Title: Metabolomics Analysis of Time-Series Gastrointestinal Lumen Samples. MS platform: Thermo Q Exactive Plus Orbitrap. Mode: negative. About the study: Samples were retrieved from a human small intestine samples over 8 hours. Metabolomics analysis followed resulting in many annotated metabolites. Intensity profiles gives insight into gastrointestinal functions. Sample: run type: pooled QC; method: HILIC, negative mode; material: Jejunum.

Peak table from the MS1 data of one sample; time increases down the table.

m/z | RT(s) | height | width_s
298.9416 | 49 | 1.0e5 | 1
96.9584 | 50 | 1.2e5 | 4
90.0081 | 50 | 5.3e5 | 2
116.0237 | 50 | 2.4e5 | 3
116.9191 | 50 | 1.1e5 | 21
116.9268 | 51 | 3.5e5 | 2
100.9443 | 52 | 5.6e5 | 1
87.0018 | 52 | 2.9e5 | 2
144.9217 | 52 | 4.3e5 | 8
116.9268 | 53 | 3.3e5 | 3
132.0186 | 53 | 1.1e5 | 2
297.0060 | 53 | 2.9e5 | 2
203.0004 | 53 | 3.2e5 | 2
208.9746 | 53 | 1.4e5 | 2
271.0270 | 53 | 1.1e5 | 3
230.9956 | 54 | 1.3e5 | 2
301.9966 | 54 | 3.2e5 | 2
102.9551 | 54 | 1.3e5 | 9
92.9263 | 55 | 4.1e5 | 10
301.0009 | 55 | 3.9e5 | 2
140.9843 | 55 | 1.1e5 | 26
94.0030 | 55 | 4.6e5 | 1
96.9584 | 55 | 1.4e5 | 2
98.9540 | 55 | 3.0e5 | 2
84.0075 | 55 | 2.0e5 | 2
429.0840 | 55 | 1.2e5 | 2
231.0319 | 55 | 1.1e5 | 2
455.0635 | 56 | 1.4e5 | 2
85.0026 | 56 | 1.3e5 | 36
229.0162 | 56 | 9.4e4 | 2
84.0074 | 56 | 2.6e5 | 11
339.0163 | 56 | 3.7e5 | 2
218.9954 | 56 | 2.1e5 | 2
217.0161 | 57 | 3.5e5 | 2
297.0060 | 57 | 2.0e5 | 2
215.0005 | 57 | 2.0e5 | 3
230.0115 | 58 | 4.8e5 | 2
423.0010 | 58 | 3.2e5 | 2
329.0321 | 58 | 1.1e5 | 2
93.0077 | 58 | 3.4e5 | 2
94.9233 | 58 | 1.8e5 | 6
206.9954 | 58 | 1.8e5 | 2
437.0528 | 58 | 1.8e5 | 2
275.0219 | 58 | 1.7e5 | 2
119.9452 | 58 | 1.1e5 | 4
115.9189 | 58 | 6.7e5 | 2
307.0268 | 58 | 6.7e5 | 2
261.0062 | 58 | 2.5e5 | 4
323.0215 | 58 | 9.6e4 | 3
246.9904 | 59 | 6.0e5 | 3
297.0423 | 59 | 4.3e5 | 3
306.9905 | 59 | 1.4e5 | 2
215.9958 | 59 | 1.2e5 | 2
399.0736 | 59 | 9.2e4 | 2
362.9681 | 59 | 8.7e4 | 2
218.0113 | 60 | 1.3e5 | 2
566.8798 | 60 | 7.0e5 | 2
285.0061 | 60 | 3.7e5 | 3
109.0276 | 60 | 3.5e5 | 2
570.8738 | 60 | 3.2e5 | 2
564.8827 | 60 | 2.9e5 | 2
558.8479 | 60 | 2.8e5 | 2
421.0581 | 60 | 2.6e5 | 2
309.0424 | 60 | 2.6e5 | 3
556.8511 | 60 | 2.5e5 | 2
89.0227 | 60 | 2.4e5 | 5
134.8929 | 60 | 1.9e5 | 4
520.8745 | 60 | 1.8e5 | 2
522.8715 | 60 | 1.7e5 | 2
228.9799 | 60 | 1.4e5 | 2
554.8538 | 60 | 1.2e5 | 2
216.9797 | 60 | 6.8e5 | 4
316.9060 | 60 | 6.8e5 | 2
472.8799 | 60 | 5.5e5 | 2
426.8746 | 60 | 5.4e5 | 2
257.0113 | 60 | 3.7e5 | 2
432.8657 | 60 | 3.7e5 | 2
65.0129 | 60 | 3.6e5 | 17
478.8710 | 60 | 3.4e5 | 2
163.0245 | 60 | 2.4e5 | 2
101.9320 | 60 | 2.3e5 | 19
473.2805 | 60 | 1.6e5 | 2
80.9732 | 60 | 1.3e5 | 2
280.9296 | 60 | 1.2e5 | 2
322.8971 | 60 | 9.8e4 | 2
480.8681 | 60 | 8.9e4 | 2
434.8627 | 60 | 8.9e4 | 2
112.9838 | 61 | 5.2e5 | 3
194.9589 | 61 | 5.1e5 | 2
468.8422 | 61 | 4.3e5 | 2
462.8515 | 61 | 3.8e5 | 2
350.0688 | 61 | 1.7e5 | 3
357.0270 | 61 | 1.5e5 | 4
491.8671 | 61 | 1.4e5 | 2
493.8643 | 61 | 1.1e5 | 2
243.9910 | 61 | 1.0e5 | 2
191.0004 | 61 | 4.6e5 | 2
301.0373 | 61 | 1.3e5 | 3
233.0110 | 61 | 1.0e5 | 5
206.9953 | 62 | 3.0e5 | 2
151.0382 | 62 | 2.0e5 | 2
65.9969 | 62 | 1.8e5 | 2
104.0237 | 62 | 6.5e5 | 2
289.0010 | 62 | 2.7e5 | 3
130.0393 | 62 | 1.9e5 | 2
107.0233 | 62 | 1.6e5 | 2
230.0115 | 63 | 6.5e5 | 2
91.0284 | 63 | 5.2e5 | 2
132.8661 | 63 | 4.2e5 | 4
218.9954 | 63 | 3.7e5 | 2
298.9853 | 63 | 3.6e5 | 2
340.0843 | 63 | 3.2e5 | 2
96.9584 | 63 | 1.9e5 | 5
239.1275 | 63 | 1.8e5 | 2
239.0584 | 63 | 1.6e5 | 2
303.0166 | 63 | 1.6e5 | 2
299.0217 | 63 | 1.4e5 | 5
363.2080 | 63 | 1.3e5 | 2
191.0332 | 63 | 1.3e5 | 2
164.0448 | 63 | 1.3e5 | 2
383.1879 | 63 | 9.1e4 | 2
583.2542 | 63 | 6.1e5 | 2
201.0211 | 63 | 5.0e5 | 2
295.0267 | 63 | 4.8e5 | 2
116.9268 | 63 | 4.1e5 | 8
421.2248 | 63 | 4.0e5 | 2
240.9799 | 63 | 3.8e5 | 2
301.2159 | 63 | 3.0e5 | 2
246.9905 | 63 | 2.6e5 | 2
269.0114 | 63 | 2.6e5 | 2
325.0372 | 63 | 2.3e5 | 2
165.0176 | 63 | 2.2e5 | 4
281.2472 | 63 | 2.2e5 | 2
160.9338 | 63 | 2.0e5 | 8
355.1566 | 63 | 1.9e5 | 2
351.0163 | 63 | 1.7e5 | 4
279.2316 | 63 | 1.7e5 | 2
138.9858 | 63 | 1.1e5 | 3
339.1982 | 63 | 1.1e5 | 3
331.0477 | 63 | 1.1e5 | 2
585.2697 | 63 | 1.1e5 | 2
278.0116 | 63 | 1.1e5 | 2
283.2628 | 63 | 9.8e4 | 2
153.0138 | 63 | 9.6e4 | 2
177.9113 | 63 | 9.0e4 | 5
381.1722 | 63 | 8.9e4 | 2
242.1748 | 63 | 8.7e4 | 3
215.0005 | 64 | 5.1e5 | 2
377.0683 | 64 | 4.1e5 | 2
391.2605 | 64 | 3.6e5 | 2
356.1158 | 64 | 2.9e5 | 2
221.9014 | 64 | 2.4e5 | 4
121.0390 | 64 | 1.6e5 | 2
212.0008 | 64 | 1.4e5 | 2
324.2165 | 64 | 1.1e5 | 2
329.0322 | 64 | 1.1e5 | 2
255.2316 | 64 | 9.3e4 | 2
174.9626 | 64 | 9.1e4 | 3
241.0163 | 64 | 9.0e4 | 3
132.8661 | 64 | 4.1e5 | 4
291.0167 | 64 | 2.3e5 | 2
84.0074 | 64 | 1.9e5 | 5
457.0428 | 64 | 1.6e5 | 2
226.0165 | 64 | 1.1e5 | 1
321.2090 | 65 | 3.0e5 | 2
89.0227 | 65 | 2.3e5 | 5
224.9696 | 65 | 2.3e5 | 2
66.0081 | 65 | 1.5e5 | 2
277.0008 | 65 | 1.1e5 | 2
307.1935 | 65 | 3.1e5 | 2
295.2264 | 65 | 2.8e5 | 5
351.2196 | 65 | 1.5e5 | 2
263.0219 | 65 | 1.3e5 | 2
227.0006 | 65 | 9.8e4 | 2
257.8179 | 65 | 9.4e4 | 5
401.0893 | 65 | 3.0e5 | 2
206.9954 | 65 | 2.3e5 | 2
243.0319 | 65 | 1.9e5 | 2
135.9692 | 65 | 1.7e5 | 2
228.9799 | 65 | 1.5e5 | 2
269.2110 | 65 | 1.0e5 | 2
195.8093 | 65 | 9.1e4 | 4
337.2040 | 66 | 3.2e5 | 2
423.0738 | 66 | 2.2e5 | 2
309.2058 | 66 | 1.0e5 | 3
148.0750 | 67 | 4.9e5 | 2
126.9032 | 67 | 3.1e5 | 2
258.9905 | 67 | 2.5e5 | 2
201.0654 | 67 | 2.4e5 | 2
211.0960 | 67 | 1.9e5 | 2
215.9958 | 67 | 1.8e5 | 4
134.8929 | 67 | 1.6e5 | 15
242.0115 | 67 | 1.6e5 | 2
224.1642 | 67 | 1.2e5 | 2
197.8064 | 67 | 1.1e5 | 4
349.0944 | 67 | 1.1e5 | 3
289.0375 | 67 | 1.1e5 | 3
379.0112 | 67 | 9.4e4 | 2
239.0912 | 67 | 9.0e4 | 2
365.0892 | 67 | 3.6e5 | 2
